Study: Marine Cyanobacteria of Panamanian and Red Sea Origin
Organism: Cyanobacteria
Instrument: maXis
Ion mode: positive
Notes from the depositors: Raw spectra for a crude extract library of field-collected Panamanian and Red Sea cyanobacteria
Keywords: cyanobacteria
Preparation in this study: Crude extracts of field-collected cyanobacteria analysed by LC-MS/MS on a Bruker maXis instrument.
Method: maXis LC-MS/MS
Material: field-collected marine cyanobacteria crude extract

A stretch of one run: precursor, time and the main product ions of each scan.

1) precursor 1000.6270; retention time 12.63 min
135.047	8
227.123	7
240.093	7
285.012	7
333.111	8
356.059	7
371.102	10
398.191	9
404.202	11
416.200	10
426.189	12
427.208	7
429.089	8
444.203	16
445.116	7
445.193	7
518.269	9
940.610	12
941.624	10
997.694	14
998.690	7
1000.626	100

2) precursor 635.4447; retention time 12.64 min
125.098	3
131.083	3
165.130	5
242.961	3
311.284	5
339.328	4
393.189	5
409.183	10
411.195	7
521.309	16
522.311	8
523.325	22
525.342	4
543.792	3
555.964	4
579.374	6
580.404	5
619.560	4
620.563	4
632.468	4
633.434	38
635.448	100

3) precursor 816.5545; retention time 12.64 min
231.105	8
236.147	23
259.094	11
265.108	13
277.106	15
283.117	15
287.092	15
293.176	9
305.101	19
323.111	30
362.161	12
379.169	13
496.360	16
558.472	30
559.470	15
644.426	9
647.380	8
756.541	23
757.546	14
813.559	11
814.550	15
816.558	100

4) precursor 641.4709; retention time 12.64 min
284.256	6
312.285	9
319.224	29
345.238	21
347.247	6
349.268	7
361.237	5
526.345	7
605.501	6
622.588	8
637.442	10
638.448	7
638.543	6
639.451	11
641.471	100

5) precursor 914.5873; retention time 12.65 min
293.105	9
306.148	10
333.095	14
351.109	9
352.107	9
354.171	11
400.171	16
401.194	10
418.183	16
553.276	8
591.258	9
618.930	8
641.298	9
746.485	12
854.576	8
855.583	14
857.613	12
858.595	10
911.581	13
911.626	11
912.673	13
914.595	100

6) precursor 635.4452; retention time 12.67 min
166.133	5
277.210	8
298.279	9
311.289	4
335.112	3
339.315	5
353.238	8
391.172	6
392.183	6
409.182	8
411.199	6
449.254	5
521.303	15
522.310	7
523.318	28
524.318	7
553.395	7
577.419	4
619.557	8
632.508	9
633.428	46
635.449	100

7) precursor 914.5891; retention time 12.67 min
305.096	6
326.173	6
327.176	6
344.179	9
351.102	8
352.105	5
354.165	7
372.183	9
378.188	5
379.193	5
400.169	10
418.182	27
419.193	6
591.267	6
607.261	8
639.288	5
794.545	6
805.495	8
854.573	17
855.597	7
858.621	6
914.595	100

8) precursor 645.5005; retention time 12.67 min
118.125	10
149.099	8
189.121	10
190.122	14
258.159	8
276.152	9
286.143	16
304.151	14
319.224	9
322.170	12
349.265	8
350.275	10
378.224	18
379.226	18
406.222	19
518.358	9
531.409	14
624.583	9
642.480	8
643.432	15
643.492	13
645.502	100

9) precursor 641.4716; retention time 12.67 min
108.081	49
283.265	24
284.263	17
319.224	62
349.270	23
357.214	17
474.387	13
531.397	30
638.435	20
638.627	16
638.680	15
639.389	49
639.454	18
641.469	100

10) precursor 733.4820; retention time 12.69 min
189.090	4
207.103	7
233.077	6
235.096	4
236.150	15
261.075	5
279.086	15
280.090	6
297.095	8
305.171	5
456.366	5
474.379	27
475.382	14
494.343	6
498.381	6
561.338	9
562.340	4
673.463	12
674.466	4
730.522	6
731.526	5
733.484	100

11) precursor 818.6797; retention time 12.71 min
245.079	13
260.109	9
277.105	16
287.091	9
287.138	8
291.103	8
293.169	23
305.097	16
306.097	15
315.163	9
323.113	26
324.115	8
379.178	12
496.366	22
497.364	9
531.298	11
537.275	8
558.476	32
559.471	24
815.541	13
816.561	56
818.687	100

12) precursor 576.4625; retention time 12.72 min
105.001	19
106.004	7
107.005	6
146.116	6
168.039	7
169.206	8
273.190	12
291.196	11
345.207	18
531.410	100
532.413	30
533.412	5
534.405	16
555.401	5
573.433	9
574.424	9

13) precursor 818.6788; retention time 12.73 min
236.150	14
237.153	10
265.110	21
277.106	10
287.087	7
293.169	16
305.102	9
306.108	12
323.115	10
345.155	10
391.286	9
496.361	16
540.458	10
558.469	34
559.474	24
759.501	10
759.565	9
814.543	14
815.544	12
815.607	9
816.557	48
818.685	100

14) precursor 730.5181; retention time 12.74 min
189.095	17
207.102	20
217.087	13
233.079	41
236.149	61
251.089	30
261.077	21
279.088	100
297.096	34
353.157	17
456.369	24
474.380	84
475.385	26
476.342	14
494.349	27
561.343	28
621.361	27
673.466	39
726.624	16
727.629	22
728.507	27
730.524	90

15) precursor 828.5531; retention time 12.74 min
123.093	8
288.153	8
302.183	11
306.178	12
328.153	11
334.168	11
337.224	6
352.166	7
356.148	12
374.164	8
546.308	7
553.399	7
656.412	8
658.431	8
712.477	8
718.456	11
768.548	22
769.534	17
770.555	10
771.560	10
825.622	9
828.562	100

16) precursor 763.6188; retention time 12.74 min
139.111	12
227.160	14
236.149	70
238.156	13
247.219	12
318.201	16
380.326	14
482.379	19
497.364	26
498.378	100
499.378	41
500.396	55
501.399	45
502.404	39
503.411	12
652.487	12
759.598	44
760.592	50
761.523	15
761.596	32
761.665	16
763.629	67

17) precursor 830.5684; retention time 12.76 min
276.156	5
288.158	6
291.117	6
295.119	9
296.131	5
302.175	6
328.154	15
334.167	17
335.168	5
374.159	13
400.243	5
656.419	13
657.419	6
658.424	7
768.539	8
769.545	7
770.549	14
771.567	12
773.527	5
828.560	78
828.719	5
830.576	100

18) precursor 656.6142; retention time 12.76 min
122.097	5
144.103	6
145.106	3
162.113	4
236.131	2
301.179	4
311.292	2
319.300	3
418.315	3
446.375	8
474.392	3
478.310	3
621.595	5
653.317	3
653.510	4
654.471	3
656.618	100

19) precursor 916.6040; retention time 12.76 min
287.091	7
314.175	10
321.135	18
332.183	8
333.092	6
333.196	7
344.178	6
351.113	13
360.182	9
378.193	19
379.185	6
400.178	6
418.182	10
606.250	6
639.277	6
854.573	19
855.588	6
856.593	13
857.594	8
913.615	13
914.595	49
916.616	100

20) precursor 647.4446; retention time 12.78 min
165.056	4
190.123	9
193.047	14
211.061	11
217.120	5
226.123	5
229.072	8
235.135	5
276.159	8
286.145	16
287.146	7
304.156	10
322.166	6
350.154	4
363.181	6
475.297	5
479.262	4
535.326	30
536.330	11
587.424	6
645.496	15
647.447	100

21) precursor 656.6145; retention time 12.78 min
144.104	7
154.049	5
236.145	5
243.914	4
250.119	4
352.042	4
379.244	4
388.185	4
429.380	3
446.387	7
474.368	5
477.324	7
621.590	6
653.476	4
653.535	4
656.621	100

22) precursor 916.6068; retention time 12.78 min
199.076	5
245.074	6
303.128	5
314.175	8
321.132	9
332.182	9
342.170	5
354.169	5
360.183	7
372.185	8
378.191	12
607.258	7
621.256	5
744.465	7
854.573	6
856.587	9
857.596	12
858.608	7
912.639	5
913.634	18
914.598	29
916.610	100

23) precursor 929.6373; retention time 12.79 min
304.151	7
409.184	9
479.312	8
521.258	10
552.293	7
565.253	9
566.239	9
579.249	18
579.284	8
593.275	9
594.279	12
608.243	6
653.297	11
654.299	8
847.640	11
869.623	16
870.627	16
925.629	8
926.661	8
927.653	7
927.701	8
929.645	100

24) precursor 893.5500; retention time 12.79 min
174.128	9
175.126	7
206.141	10
272.170	7
343.103	9
358.298	9
360.155	5
371.254	9
378.191	11
516.328	7
534.369	8
539.244	100
540.244	40
541.250	21
542.224	5
611.279	9
615.250	5
889.625	8
889.711	9
890.587	8
891.647	8
893.553	55

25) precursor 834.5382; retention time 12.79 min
231.102	12
249.112	27
260.161	14
277.108	26
279.119	15
288.164	13
295.120	33
296.120	14
334.168	25
337.130	12
658.435	11
659.433	14
721.410	12
770.542	28
771.556	11
773.512	15
830.576	68
830.667	11
831.580	100
832.581	43
832.670	20
834.539	52

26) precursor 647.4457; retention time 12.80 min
149.062	2
165.053	2
190.121	3
193.049	2
211.059	4
229.071	2
230.072	2
245.121	2
286.143	5
304.159	2
347.167	2
405.190	3
423.200	10
424.204	3
479.274	2
535.326	21
536.327	12
537.339	3
591.386	1
592.386	2
645.489	2
647.450	100

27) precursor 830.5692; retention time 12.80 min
231.102	5
249.113	7
277.106	11
288.159	6
295.117	25
296.125	5
316.154	7
332.151	5
334.166	15
346.164	5
352.171	7
374.164	7
656.411	9
658.431	8
718.453	8
719.465	5
768.537	15
769.551	6
770.553	23
771.553	13
828.559	88
830.576	100

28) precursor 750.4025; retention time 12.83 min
236.150	4
251.093	2
325.092	1
406.333	2
470.380	2
471.388	1
488.395	9
489.399	3
500.393	5
693.351	4
694.350	2
695.344	6
709.164	1
709.381	100
710.385	39
711.381	50
712.381	19
713.383	4
747.509	2
747.664	4
748.523	2
748.612	5

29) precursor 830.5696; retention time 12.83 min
231.097	4
249.111	5
260.168	5
277.107	7
288.165	5
295.119	15
306.175	4
316.153	6
332.158	4
334.166	14
335.171	6
352.174	7
374.162	8
575.359	6
658.433	7
718.447	6
768.547	15
769.546	8
770.556	14
771.556	7
828.560	51
830.574	100

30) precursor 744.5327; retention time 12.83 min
118.123	9
122.098	8
205.086	18
233.084	8
251.092	27
252.093	10
291.189	8
406.331	9
465.407	8
518.267	8
520.293	9
521.293	9
630.408	11
632.406	14
684.516	10
687.475	8
693.335	11
709.383	96
741.603	11
742.519	66
742.653	9
744.537	100

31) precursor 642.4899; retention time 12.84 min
133.062	18
139.076	18
153.054	32
163.075	22
181.046	100
207.066	41
209.078	41
213.076	43
235.059	43
309.133	62
327.140	25
383.204	52
384.216	22
423.200	45
439.265	23
535.325	83
551.387	21
561.391	19
640.395	20
640.457	25
640.600	25
642.485	32

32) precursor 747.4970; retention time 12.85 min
205.085	4
233.079	2
251.090	12
252.095	1
269.104	3
406.335	1
463.229	2
575.353	3
576.367	1
635.378	1
653.312	2
687.480	3
688.486	2
693.350	3
695.347	1
709.380	100
710.383	33
711.379	25
712.383	3
744.532	6
745.538	3
747.503	35

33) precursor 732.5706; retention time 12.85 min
144.101	14
236.148	25
266.133	9
294.130	35
391.281	19
392.285	13
417.289	9
456.374	21
474.377	82
475.374	12
476.346	10
477.320	17
478.324	10
494.347	31
495.354	8
498.378	11
499.373	13
561.358	8
728.610	10
729.524	9
730.520	75
732.575	100

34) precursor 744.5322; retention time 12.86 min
205.086	20
206.091	5
223.100	11
233.079	8
251.092	100
252.097	8
269.100	25
308.147	7
463.233	7
518.268	5
520.287	7
575.357	18
576.361	7
630.397	7
631.403	5
632.410	8
635.378	7
687.476	16
688.486	11
709.379	65
742.517	30
744.536	50

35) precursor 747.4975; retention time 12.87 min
205.086	5
223.095	2
233.081	2
251.093	19
252.094	2
269.101	4
463.231	2
488.395	2
575.358	5
576.362	2
635.379	3
653.314	1
687.483	5
688.493	3
693.350	4
709.383	100
710.385	35
711.381	31
712.384	3
744.537	3
745.544	2
747.504	32

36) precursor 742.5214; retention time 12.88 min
205.087	25
223.095	15
233.082	21
251.092	100
269.102	20
305.174	11
308.151	13
463.224	9
553.369	11
572.393	13
575.355	19
630.395	17
631.397	8
632.418	9
635.373	14
684.517	11
685.526	10
687.483	31
738.621	8
739.631	19
740.614	16
742.526	66

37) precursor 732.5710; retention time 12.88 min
162.117	5
207.143	5
236.151	25
237.153	7
249.133	6
294.134	9
379.303	5
391.280	7
456.370	13
457.375	7
472.377	5
474.377	41
475.387	20
476.339	6
476.389	5
477.318	15
494.350	11
498.380	6
729.659	6
730.400	5
730.521	24
732.580	100

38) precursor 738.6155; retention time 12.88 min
223.096	9
233.079	11
236.149	45
236.187	9
237.150	11
239.096	11
251.096	44
269.104	21
456.374	13
474.384	64
475.383	14
482.377	11
498.378	16
499.381	14
500.390	9
518.274	11
553.376	27
665.492	17
735.500	18
736.498	11
736.611	100
738.619	62

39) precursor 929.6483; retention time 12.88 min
117.087	10
146.117	9
157.103	9
322.291	11
389.290	9
433.227	13
451.247	12
505.346	10
565.291	13
593.266	19
621.413	8
653.300	12
654.185	15
654.296	12
738.508	13
870.646	15
900.568	10
909.602	11
926.673	44
927.486	9
927.671	25
929.635	100

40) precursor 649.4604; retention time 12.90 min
147.117	4
149.061	5
167.069	4
193.043	4
195.064	9
213.076	35
214.080	6
291.112	5
305.173	6
347.177	6
365.198	6
423.201	9
425.215	6
441.290	9
477.318	20
478.319	7
535.322	19
537.337	11
589.444	12
590.454	7
647.452	65
649.464	100

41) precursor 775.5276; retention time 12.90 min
146.117	7
147.121	5
495.292	10
514.404	4
516.375	5
516.449	7
521.311	10
522.313	6
533.264	7
551.281	8
552.294	6
663.412	19
663.557	6
664.417	12
687.544	5
706.622	6
771.590	9
772.599	6
773.418	5
773.565	17
773.617	12
775.533	100

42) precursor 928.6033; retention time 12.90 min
117.094	9
118.123	12
122.101	14
277.095	12
326.173	20
336.163	10
344.182	12
372.180	21
373.187	9
390.189	18
408.197	10
505.315	9
563.355	10
653.271	10
756.468	12
796.573	12
817.507	9
868.592	22
869.591	21
925.652	16
926.667	18
928.613	100

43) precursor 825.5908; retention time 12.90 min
67.095	24
269.110	23
288.161	30
315.212	23
328.157	28
332.160	34
334.169	92
335.159	30
352.172	39
374.149	29
477.317	48
486.359	31
658.425	31
718.448	24
768.540	35
770.554	86
771.551	24
821.517	29
823.554	35
823.632	45
823.694	41
825.600	100

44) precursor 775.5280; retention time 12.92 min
146.116	5
147.121	7
236.154	4
252.144	7
311.266	5
477.204	4
495.292	14
496.290	7
498.385	7
514.407	5
516.379	5
521.307	8
522.314	5
551.296	5
646.388	4
663.410	20
664.401	4
771.586	8
772.574	6
773.412	4
773.602	12
775.531	100

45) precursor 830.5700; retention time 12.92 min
108.080	7
242.154	8
249.108	9
259.096	10
277.109	9
288.156	11
295.113	13
298.138	9
316.153	7
334.164	17
335.165	10
352.174	10
384.241	9
719.492	7
720.477	11
769.539	8
770.554	14
771.560	8
775.522	7
827.598	8
828.560	26
830.574	100

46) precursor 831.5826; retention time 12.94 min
108.081	17
270.154	13
277.110	23
288.162	12
295.118	40
304.155	11
314.142	16
332.144	10
334.166	25
352.179	14
374.148	11
478.327	13
656.423	11
661.375	11
719.463	21
770.557	18
771.570	25
773.514	13
828.558	23
828.652	14
829.587	34
831.591	100

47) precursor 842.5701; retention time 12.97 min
122.096	9
273.146	7
282.152	6
300.160	25
301.163	6
318.170	11
328.156	8
346.163	41
347.171	13
364.176	11
503.243	9
558.302	5
565.246	9
587.351	6
670.427	8
671.432	5
723.534	6
731.465	5
782.555	11
783.537	11
840.650	6
842.573	100

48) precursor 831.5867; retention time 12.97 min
172.123	7
259.096	14
277.107	20
288.163	8
295.120	15
296.125	8
297.123	7
316.155	9
334.163	8
335.164	7
352.166	11
418.305	7
486.269	7
614.467	6
719.471	14
734.591	8
770.550	8
827.595	7
827.643	7
828.563	13
829.593	41
831.593	100

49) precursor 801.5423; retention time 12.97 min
243.085	5
337.276	12
338.271	4
383.135	5
521.310	22
522.307	3
523.321	4
741.564	6
797.602	5
798.605	8
799.647	12
801.547	100

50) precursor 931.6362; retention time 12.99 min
122.096	11
128.108	6
175.132	4
244.163	5
323.115	5
326.170	5
351.252	5
383.182	5
389.254	4
564.383	5
595.180	4
637.294	5
650.190	5
868.594	5
869.618	10
870.634	9
928.614	83
929.168	11
929.494	5
929.628	80
930.080	4
931.646	100

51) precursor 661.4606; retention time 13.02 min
151.077	2
161.060	3
179.070	6
189.052	2
197.080	2
207.066	3
225.076	16
226.078	3
265.067	2
377.190	4
437.214	5
438.217	2
489.317	7
490.319	2
549.342	12
550.338	6
551.346	2
601.439	6
603.447	2
658.502	5
659.507	4
661.465	100

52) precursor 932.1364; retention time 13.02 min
100.107	6
321.148	7
323.109	8
349.168	7
354.178	6
366.122	5
372.180	5
395.173	6
563.371	11
615.437	6
621.415	6
800.569	6
869.609	8
870.599	7
871.625	6
927.590	7
927.680	7
928.615	36
929.164	14
929.636	98
930.162	10
932.141	100

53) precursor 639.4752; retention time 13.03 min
151.072	17
179.070	20
189.052	8
197.081	13
198.079	10
207.064	13
225.075	100
226.081	21
243.082	15
264.119	5
283.261	7
337.204	6
355.211	34
356.215	6
361.233	6
467.337	20
468.344	20
484.369	5
622.629	5
637.442	5
639.478	5

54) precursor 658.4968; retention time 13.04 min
161.060	15
179.070	22
189.055	8
207.065	34
225.077	100
226.078	12
243.085	8
355.214	5
377.193	19
437.217	10
489.319	37
490.323	10
544.357	6
546.377	9
547.380	5
549.338	40
550.341	7
601.444	38
602.448	14
656.482	15
656.617	16
658.502	30

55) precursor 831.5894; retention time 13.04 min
213.092	6
233.119	7
249.110	10
250.115	8
259.090	7
260.093	8
277.107	18
295.116	16
296.117	6
311.297	6
334.156	7
607.353	12
661.475	6
719.474	11
720.470	6
721.497	5
770.551	7
774.539	6
828.453	8
828.556	9
829.584	26
831.591	100

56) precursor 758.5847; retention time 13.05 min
118.122	14
122.095	27
173.058	7
236.149	7
256.137	7
274.145	13
292.154	12
303.142	11
320.150	28
346.165	8
360.139	7
496.370	10
498.384	20
499.373	8
538.342	9
584.392	7
644.416	8
696.516	14
755.635	7
756.535	100
757.033	17
758.590	26

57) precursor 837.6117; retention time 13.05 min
216.103	26
254.156	23
277.106	24
279.121	26
282.147	23
300.156	56
310.142	22
318.170	50
346.164	100
347.167	36
364.172	35
670.430	36
671.431	23
722.527	26
730.446	46
782.549	81
783.566	25
833.543	25
833.595	37
834.601	30
835.582	36
836.063	22

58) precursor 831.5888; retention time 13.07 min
209.134	7
231.128	6
249.111	5
267.095	9
277.106	15
285.095	9
295.117	12
316.150	11
477.347	7
608.329	7
661.471	6
663.506	6
719.471	10
721.478	7
773.581	8
774.556	6
775.536	5
827.593	11
827.657	5
828.609	11
829.587	13
831.598	100

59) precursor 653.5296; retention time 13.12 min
144.103	18
151.080	17
207.066	24
225.076	100
243.084	43
255.234	19
264.262	17
282.131	29
298.276	17
337.193	33
355.211	20
416.251	20
428.374	18
432.234	21
456.375	19
467.334	27
468.342	20
544.360	19
546.374	41
632.619	19
634.633	19
653.531	82

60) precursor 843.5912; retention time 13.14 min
175.090	5
256.172	8
278.139	6
300.162	15
323.183	5
328.151	11
346.163	22
347.166	8
364.168	9
379.271	6
435.289	7
497.332	8
503.245	27
565.241	12
566.242	6
584.486	6
730.444	6
762.609	6
782.551	12
783.582	19
784.597	13
843.599	100
